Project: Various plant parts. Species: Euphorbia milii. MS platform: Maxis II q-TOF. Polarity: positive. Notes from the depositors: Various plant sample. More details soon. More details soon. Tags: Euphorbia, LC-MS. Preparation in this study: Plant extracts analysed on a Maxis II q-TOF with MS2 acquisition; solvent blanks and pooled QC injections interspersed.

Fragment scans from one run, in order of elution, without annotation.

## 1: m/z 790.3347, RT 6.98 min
281.0896:100 400.1292:38 148.0735:20 295.1651:12 790.3428:12 418.1380:10 282.0912:10 134.0599:6 469.3282:6 434.1703:5 317.2206:4 401.1323:4 267.1696:4 417.1287:3 419.1477:3 277.1582:3 287.0936:2 150.0543:2

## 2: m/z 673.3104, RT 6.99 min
301.1178:100 164.0715:46 673.3075:26 302.1195:9 313.1769:7 285.1187:3 148.0744:2 165.0726:2 283.1109:2 302.1482:2

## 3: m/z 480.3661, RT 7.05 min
429.3352:100 411.3240:36 430.3372:16 480.3665:12 261.1835:11 445.3302:7 412.3259:6 299.2001:5 427.3156:4 463.3708:4 444.3200:4 462.3611:3 462.3422:3 217.1934:3 317.2110:3 243.1674:3 161.0969:2 426.3401:2

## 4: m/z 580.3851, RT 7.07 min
469.3310:100 215.1790:88 529.3510:83 451.3192:79 233.1881:65 580.3785:40 109.1010:39 189.1628:35 511.3418:20 470.3287:19 433.3070:18 452.3203:15 530.3508:15 216.1828:15 263.1646:14 187.1439:13 512.3494:12 213.1668:12 173.1348:11 147.1163:10 135.1170:10 425.3061:9

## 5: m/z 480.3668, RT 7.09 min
429.3365:100 411.3246:30 430.3398:19 480.3670:12 261.1849:9 412.3306:5 463.3568:4 317.2074:3 299.2021:3 217.1947:2 445.3374:2 393.3164:2 427.3227:2

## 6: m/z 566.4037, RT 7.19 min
355.2613:100 515.3733:99 497.3632:98 373.2715:44 247.1696:30 419.3283:25 437.3401:24 498.3629:23 514.3625:22 516.3740:17 433.2970:17 203.1815:16 191.1052:16 163.0786:16 163.1095:15 189.1620:14 135.0835:14 201.1652:12 381.2779:11 93.0680:11 109.1003:11 145.1011:11

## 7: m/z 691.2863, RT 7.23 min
134.0597:100 271.1057:65 327.1578:49 309.1490:27 253.1002:24 281.1547:17 285.1138:15 299.1642:11 257.1183:11 369.1703:11 421.1856:10 239.1049:10 328.1671:10 291.1380:9 343.1545:9 272.1118:8 345.1719:8 135.0647:7 313.1392:6 263.1451:6 691.2817:6 351.1563:6

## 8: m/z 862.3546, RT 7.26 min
353.1143:100 490.1578:68 134.0599:15 491.1609:13 339.1046:11 313.1794:9 354.1144:8 218.0808:7 472.1556:7 200.0709:4 267.1755:4 295.1737:3 172.0784:3 276.0954:3 225.1234:2 269.0900:2 802.3141:2

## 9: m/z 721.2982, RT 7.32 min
242.0813:100 120.0441:82 269.1150:52 105.0324:29 224.0706:28 463.1983:26 327.1581:25 343.1513:24 309.1478:22 311.1270:21 151.0747:18 351.1561:17 369.1678:15 265.1208:15 241.1243:12 385.1692:11 307.1332:10 297.1457:10 325.1370:10 301.1431:7 283.1319:7 291.1390:6

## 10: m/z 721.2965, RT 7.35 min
242.0806:100 120.0442:79 269.1173:48 463.1973:27 327.1573:20 224.0702:20 311.1274:19 309.1470:18 105.0333:18 343.1524:15 369.1674:15 351.1618:12 265.1232:12 283.1301:9 315.1608:8 307.1338:8 291.1375:8 243.0850:7 325.1428:7 297.1480:7 429.1951:7 237.1275:6

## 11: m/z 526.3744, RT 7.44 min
475.3384:100 179.1039:84 95.0835:83 177.0531:74 207.2091:70 492.3444:65 267.1200:56 107.0842:49 509.3435:48 161.0959:47 457.3275:38 305.2045:36 109.1010:35 151.1093:33 123.1154:32 121.0990:31 163.1094:29 119.0828:28 153.0892:28 135.1149:27 439.3116:26 133.0986:25

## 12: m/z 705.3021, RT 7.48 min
120.0435:100 242.0794:93 311.1624:85 387.1792:80 224.0691:68 177.0894:58 293.1521:52 447.1982:51 267.1359:51 310.1543:40 309.1451:33 105.0330:32 353.1689:29 175.0753:29 327.1549:26 269.1177:21 371.1837:19 268.1436:18 413.1916:17 227.1070:17 159.0786:16 149.0956:16

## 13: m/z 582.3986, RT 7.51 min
189.1625:100 135.1173:50 191.1782:44 147.1152:36 203.1765:36 125.0950:33 437.3414:33 173.1300:29 145.1015:28 107.0848:27 123.0797:27 121.1006:25 95.0845:24 119.0852:23 497.3561:23 133.1024:22 161.1295:22 187.1473:22 165.1278:22 201.1602:19 190.1661:18 163.1100:17

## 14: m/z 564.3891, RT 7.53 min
419.3315:100 377.2814:94 564.3914:85 189.1619:85 513.3554:81 125.0932:72 495.3482:66 479.3546:63 147.1144:52 107.0845:51 121.1009:50 165.1253:49 355.2613:49 311.2391:49 109.1008:48 133.0988:46 435.3209:45 363.2641:45 149.0944:45 353.2778:44 185.1322:42 95.0849:41

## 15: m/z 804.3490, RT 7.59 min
295.1061:100 432.1547:58 414.1411:53 134.0588:27 295.1685:17 296.1123:11 415.1463:10 267.1716:9 281.0917:9 433.1566:9 160.0731:8 355.1899:7 804.3446:5 277.1595:5 726.3138:4 313.1712:4 148.0714:4 277.0911:3 225.1264:3 282.0849:3 315.1908:3 727.3258:3

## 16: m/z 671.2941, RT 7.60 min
162.0541:100 295.1668:22 313.1781:17 281.0881:8 277.1566:6 134.0582:5 267.1743:5 163.0575:4 253.1151:3 253.1023:3 249.1647:2 227.1406:2 223.1057:2 225.1221:2

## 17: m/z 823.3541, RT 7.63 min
416.1226:100 162.0531:76 297.0864:73 313.1768:37 788.3111:19 148.0748:18 295.1660:16 269.0925:15 417.1249:12 728.2840:11 823.3572:9 298.0880:9 789.3156:8 510.2361:6 277.1612:6 279.0711:6 314.1814:5 163.0580:5 450.2157:4 355.1888:4 134.0595:4 255.1329:3

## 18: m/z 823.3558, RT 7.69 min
416.1217:100 297.0853:88 162.0533:74 313.1779:38 788.3165:29 295.1681:21 269.0898:19 728.2983:17 417.1277:10 148.0736:10 298.0874:8 789.3270:8 279.0720:5 277.1579:5 510.2464:5 314.1810:5 729.2953:5 251.0801:5 120.0449:4 163.0609:4 823.3589:4 355.1884:4

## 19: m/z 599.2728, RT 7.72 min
243.0743:100 297.1835:80 225.0650:46 315.1933:39 279.1721:31 199.1110:27 120.0427:19 269.1883:12 298.1895:11 161.0939:11 137.0943:8 147.0761:7 255.1358:7 125.0949:7 357.2036:6 227.1426:6 83.0493:6 251.1786:6 173.0919:6 539.2482:5 244.0784:5 145.0989:4

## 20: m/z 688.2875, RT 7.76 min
295.1676:100 313.1790:97 285.1840:24 267.1714:24 277.1572:20 253.1186:17 296.1723:13 120.0433:13 314.1827:13 255.1342:13 281.0553:12 237.1263:10 211.1102:9 225.1245:8 249.1644:8 283.1671:7 235.1116:7 207.1152:6 239.1028:6 257.0897:6 123.0798:6 213.1299:6

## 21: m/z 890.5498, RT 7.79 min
229.1412:100 890.5392:97 261.2172:74 335.2550:57 109.1000:51 241.1418:51 351.2501:44 125.0923:40 255.1722:37 159.1176:37 119.0863:36 149.1328:35 155.1042:34 227.1216:33 273.1850:32 269.1682:31 107.0847:31 277.2114:29 625.4432:28 489.3569:27 149.0964:26 173.1170:26

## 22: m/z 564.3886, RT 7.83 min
495.3443:100 189.1631:39 109.0995:28 513.3568:26 435.3055:22 496.3444:22 249.1830:20 435.2880:20 469.3076:16 435.3181:15 231.1360:14 487.3403:13 119.0830:11 121.0991:11 147.1174:11 105.0721:10 133.1002:10 371.2501:10 95.0843:10 161.1269:9 173.1321:9 135.1140:8

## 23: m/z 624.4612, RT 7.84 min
287.2350:100 303.1942:33 320.2214:25 288.2375:14 257.1911:11 322.2709:8 269.2224:7 321.2239:5 147.1175:5 149.1324:5 304.1974:4 275.2007:4 285.1804:3 259.2388:3 159.1158:3 193.1181:2 427.3570:2 135.1168:2

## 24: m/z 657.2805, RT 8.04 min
295.1683:100 138.0536:68 313.1783:66 120.0427:43 277.1575:42 148.0386:26 249.1635:22 267.1712:22 267.0732:15 296.1703:12 285.1835:11 225.1276:11 207.1136:10 239.1070:10 255.1371:9 253.1234:9 211.1106:8 239.0850:8 235.1111:7 237.1285:7 213.1265:7 209.1309:6

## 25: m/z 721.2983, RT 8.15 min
242.0795:100 224.0695:97 120.0435:94 403.1723:38 105.0327:31 225.0727:9 243.0836:8 121.0458:5 133.0859:5 404.1743:4 179.0691:4 421.1823:3 121.0303:3 285.1098:3 343.1537:3 257.1153:2 255.0758:2 177.1105:2 445.1847:2

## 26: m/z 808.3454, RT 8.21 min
299.1014:100 808.3458:28 283.1062:25 148.0746:16 164.0707:13 300.1030:12 436.1534:11 149.0762:4 284.1089:3 435.1688:3

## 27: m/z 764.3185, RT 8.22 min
283.1062:100 255.0750:60 148.0745:44 764.3209:18 295.1638:10 284.1111:10 120.0423:9 267.1734:8 434.1703:5 149.0797:5 313.1748:4 256.0794:4 414.2057:3 277.1542:2

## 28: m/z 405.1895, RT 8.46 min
134.0592:100 269.0891:28 150.0547:18 283.1037:16 295.1686:11 402.1405:7 313.1780:6 287.1103:6 135.0611:5 296.1672:5 277.1584:4 288.1099:4 321.3081:4 106.0630:3 147.1179:3 387.2950:3 211.1092:3 284.1091:3 161.1301:2 369.3021:2 387.3241:2 237.1219:2

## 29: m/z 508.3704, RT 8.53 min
457.3592:100 165.0891:85 135.1165:79 473.3614:74 119.0848:63 175.1473:62 109.0994:57 307.2230:56 133.1010:54 147.0772:53 121.0994:52 147.1156:48 124.1235:45 381.3119:44 440.3257:43 161.1301:43 191.1752:43 439.3337:43 491.3599:42 175.1106:39 473.3254:38 167.1028:37

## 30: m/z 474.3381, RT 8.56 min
439.3513:100 457.3257:48 456.3208:47 455.3141:41 457.3593:38 455.3433:37 421.3450:37 109.1009:24 139.0741:24 440.3624:18 147.1166:16 319.2249:14 189.1626:14 175.1451:13 438.3415:13 121.0997:13 133.1008:13 423.3260:13 95.0850:12 135.1148:12 458.3329:12 111.0781:11
